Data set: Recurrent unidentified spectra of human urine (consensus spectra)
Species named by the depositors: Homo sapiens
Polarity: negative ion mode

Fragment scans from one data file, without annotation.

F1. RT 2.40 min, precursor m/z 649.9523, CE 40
Ion m/z,norm. int.
126.9049,100

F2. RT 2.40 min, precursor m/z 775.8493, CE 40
Ion m/z,norm. int.
126.9049,100

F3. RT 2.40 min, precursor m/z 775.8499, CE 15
Ion m/z,norm. int.
126.9050,100

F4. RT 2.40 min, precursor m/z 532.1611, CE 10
Ion m/z,norm. int.
166.0172,100
532.1591,5
167.0204,2

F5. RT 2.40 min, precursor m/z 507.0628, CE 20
Ion m/z,norm. int.
333.0455,100
408.9638,12
334.0491,10
248.8460,10
351.0556,9
345.0453,8
317.9020,7
331.0303,6
113.0228,6
175.0235,5
96.9584,5
193.0339,5
173.0076,4
507.0629,4

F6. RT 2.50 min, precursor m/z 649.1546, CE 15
Ion m/z,norm. int.
324.0727,100
113.0243,3
175.0248,2

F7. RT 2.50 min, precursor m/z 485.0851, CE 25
Ion m/z,norm. int.
96.9590,100
365.1347,36
245.0924,28
485.0844,20
366.1380,5
246.0959,3

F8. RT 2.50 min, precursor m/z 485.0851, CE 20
Ion m/z,norm. int.
96.9589,100
485.0845,97
365.1347,48
245.0923,12
366.1381,7

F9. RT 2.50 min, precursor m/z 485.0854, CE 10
Ion m/z,norm. int.
485.0850,100
96.9594,2
365.1350,1
439.0585,1

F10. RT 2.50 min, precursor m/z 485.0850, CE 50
Ion m/z,norm. int.
96.9589,100
245.0923,9
130.0650,6
217.0973,5
183.0917,5
158.0600,5
201.1023,4
74.0235,3
227.0817,3
79.9561,2
199.0867,2
102.0184,2

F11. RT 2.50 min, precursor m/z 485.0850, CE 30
Ion m/z,norm. int.
96.9589,100
245.0924,44
365.1347,20
246.0959,4
485.0843,3
366.1380,3

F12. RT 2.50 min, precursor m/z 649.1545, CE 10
Ion m/z,norm. int.
324.0727,100

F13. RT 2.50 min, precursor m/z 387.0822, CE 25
Ion m/z,norm. int.
182.0456,100
138.0557,8

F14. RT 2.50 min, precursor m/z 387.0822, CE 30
Ion m/z,norm. int.
182.0456,100
138.0557,25

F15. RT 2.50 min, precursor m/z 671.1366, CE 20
Ion m/z,norm. int.
324.0727,100
346.0547,43
671.1347,23
113.0243,16
175.0247,10

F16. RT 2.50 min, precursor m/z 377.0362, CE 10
Ion m/z,norm. int.
377.0349,100
177.0227,15
341.0493,3
359.1033,2
197.0456,2
275.0210,1
182.0457,1

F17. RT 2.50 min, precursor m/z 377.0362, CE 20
Ion m/z,norm. int.
177.0227,100
377.0349,16
341.0492,3
197.0456,2

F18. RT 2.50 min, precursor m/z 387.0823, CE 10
Ion m/z,norm. int.
387.0810,100
182.0457,23
341.0493,3
203.9971,2
219.0276,2
319.0675,1

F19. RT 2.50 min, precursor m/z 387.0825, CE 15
Ion m/z,norm. int.
182.0458,100
387.0810,65
341.0494,6
219.0275,3
319.0673,3

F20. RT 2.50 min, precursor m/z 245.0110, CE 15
Ion m/z,norm. int.
177.0227,100

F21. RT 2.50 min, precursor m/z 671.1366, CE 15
Ion m/z,norm. int.
671.1347,100
324.0727,58
346.0548,18
113.0242,3
175.0247,3

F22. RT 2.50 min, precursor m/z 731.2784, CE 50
Ion m/z,norm. int.
245.0918,100
130.0645,67
217.0968,60
183.0912,56
158.0595,53
201.1018,40
74.0230,28
227.0811,27
199.0861,24
173.1068,21
102.0179,20
156.0802,19
184.0752,16
157.0755,16

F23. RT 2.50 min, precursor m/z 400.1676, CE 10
Ion m/z,norm. int.
400.1662,100
96.9599,1
383.1397,1
357.1606,1
382.8804,1
313.1344,1
309.9885,1
265.0331,1

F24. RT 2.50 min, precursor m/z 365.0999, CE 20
Ion m/z,norm. int.
182.0455,100
138.0556,7
183.0490,2

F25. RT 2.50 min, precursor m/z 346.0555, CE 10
Ion m/z,norm. int.
346.0547,100
328.1157,1
162.0230,1

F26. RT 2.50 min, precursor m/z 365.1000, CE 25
Ion m/z,norm. int.
182.0455,100
138.0556,19
183.0489,2

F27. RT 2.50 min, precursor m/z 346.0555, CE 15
Ion m/z,norm. int.
346.0547,100
147.0324,1
148.0404,1
162.0230,1
190.0510,1
257.0309,1
329.0523,1
181.0368,1
196.0617,1

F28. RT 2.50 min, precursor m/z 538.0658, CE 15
Ion m/z,norm. int.
324.0727,100
538.0623,14
389.0043,5
191.0197,4
113.0243,4
175.0248,3

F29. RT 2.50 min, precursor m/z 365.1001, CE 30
Ion m/z,norm. int.
182.0456,100
138.0557,43
108.0451,4

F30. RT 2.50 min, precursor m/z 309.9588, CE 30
Ion m/z,norm. int.
182.0456,100
138.0556,66
126.9046,41
108.0450,5
183.0491,4
139.0589,2

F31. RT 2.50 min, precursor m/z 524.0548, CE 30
Ion m/z,norm. int.
126.9044,100
334.9898,3
252.0987,3

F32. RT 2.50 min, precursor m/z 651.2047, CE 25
Ion m/z,norm. int.
365.1344,100
245.0920,92
285.0605,40
113.0230,14
366.1377,13
246.0956,8
230.0481,6
175.0234,5
286.0639,5
347.1241,2
85.0279,2

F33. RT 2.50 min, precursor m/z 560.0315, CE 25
Ion m/z,norm. int.
126.9043,100
524.0534,8

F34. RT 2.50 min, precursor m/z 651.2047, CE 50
Ion m/z,norm. int.
245.0920,100
130.0647,74
109.0280,72
217.0969,66
183.0914,65
158.0597,57
85.0280,53
113.0229,48
201.1020,38
74.0232,30
227.0813,28
199.0863,27
96.9585,26
59.0123,25

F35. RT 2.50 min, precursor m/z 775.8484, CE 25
Ion m/z,norm. int.
126.9041,100

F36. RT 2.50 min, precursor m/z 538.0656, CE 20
Ion m/z,norm. int.
324.0727,100
113.0243,16
175.0247,9
191.0197,6
389.0039,4
222.9926,3
168.9818,2
191.0021,2

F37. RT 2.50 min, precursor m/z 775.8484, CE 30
Ion m/z,norm. int.
126.9040,100

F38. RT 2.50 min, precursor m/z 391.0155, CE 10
Ion m/z,norm. int.
177.0227,100
391.0146,40
191.0021,3

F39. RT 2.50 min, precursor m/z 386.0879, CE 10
Ion m/z,norm. int.
96.9594,100
386.0874,15
267.0748,10
298.9757,4
288.1199,4
342.9660,3
166.0173,2

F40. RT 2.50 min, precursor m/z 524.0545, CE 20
Ion m/z,norm. int.
126.9042,100
524.0535,9

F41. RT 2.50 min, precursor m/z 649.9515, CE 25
Ion m/z,norm. int.
126.9043,100

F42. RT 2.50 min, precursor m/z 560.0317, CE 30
Ion m/z,norm. int.
126.9043,100

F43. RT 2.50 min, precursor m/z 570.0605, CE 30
Ion m/z,norm. int.
126.9043,100
524.0534,3
398.1566,2

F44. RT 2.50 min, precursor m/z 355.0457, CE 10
Ion m/z,norm. int.
96.9595,100
166.0168,20
355.0462,7
312.0048,6
257.0777,5
317.9020,2

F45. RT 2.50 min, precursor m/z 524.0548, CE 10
Ion m/z,norm. int.
126.9045,100
524.0533,74

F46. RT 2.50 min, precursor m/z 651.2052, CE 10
Ion m/z,norm. int.
365.1348,100
285.0609,20
366.1382,12
651.2027,2

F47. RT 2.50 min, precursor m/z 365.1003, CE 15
Ion m/z,norm. int.
182.0459,100
138.0560,2

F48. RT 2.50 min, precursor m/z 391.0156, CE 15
Ion m/z,norm. int.
177.0227,100
391.0152,5
191.0020,4

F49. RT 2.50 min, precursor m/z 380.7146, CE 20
Ion m/z,norm. int.
126.9044,100
380.7140,42

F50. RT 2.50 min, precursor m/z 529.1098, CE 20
Ion m/z,norm. int.
182.0460,100
529.1067,24
181.0367,15
324.0726,4

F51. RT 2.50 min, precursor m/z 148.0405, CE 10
Ion m/z,norm. int.
148.0403,100
120.0454,1

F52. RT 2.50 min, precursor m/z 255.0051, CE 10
Ion m/z,norm. int.
255.0044,100
197.0456,65
200.9104,2

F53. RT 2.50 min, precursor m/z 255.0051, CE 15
Ion m/z,norm. int.
197.0456,100
255.0044,28
200.9105,4

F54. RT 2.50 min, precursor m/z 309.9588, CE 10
Ion m/z,norm. int.
182.0457,100
126.9047,11
183.0491,4
309.9582,3

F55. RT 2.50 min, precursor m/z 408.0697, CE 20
Ion m/z,norm. int.
270.1090,100
96.9592,94
288.1196,61
310.1016,38
253.0824,31
408.0702,23
390.0586,21
271.1125,10
289.1229,6
390.1411,6
372.1562,5
88.9870,5
311.1051,4
293.0891,4

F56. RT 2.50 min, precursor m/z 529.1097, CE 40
Ion m/z,norm. int.
182.0460,100
138.0560,62
181.0367,12
108.0454,4
113.0243,2

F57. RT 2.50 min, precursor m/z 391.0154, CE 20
Ion m/z,norm. int.
177.0227,100
191.0020,7

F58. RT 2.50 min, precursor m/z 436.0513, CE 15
Ion m/z,norm. int.
346.0547,100
436.0501,21
324.0727,11
307.0510,5
193.9917,5

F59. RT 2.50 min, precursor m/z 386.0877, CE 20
Ion m/z,norm. int.
96.9592,100
267.0744,18
298.9755,4

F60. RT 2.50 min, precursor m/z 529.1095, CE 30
Ion m/z,norm. int.
182.0459,100
138.0559,10
181.0367,4
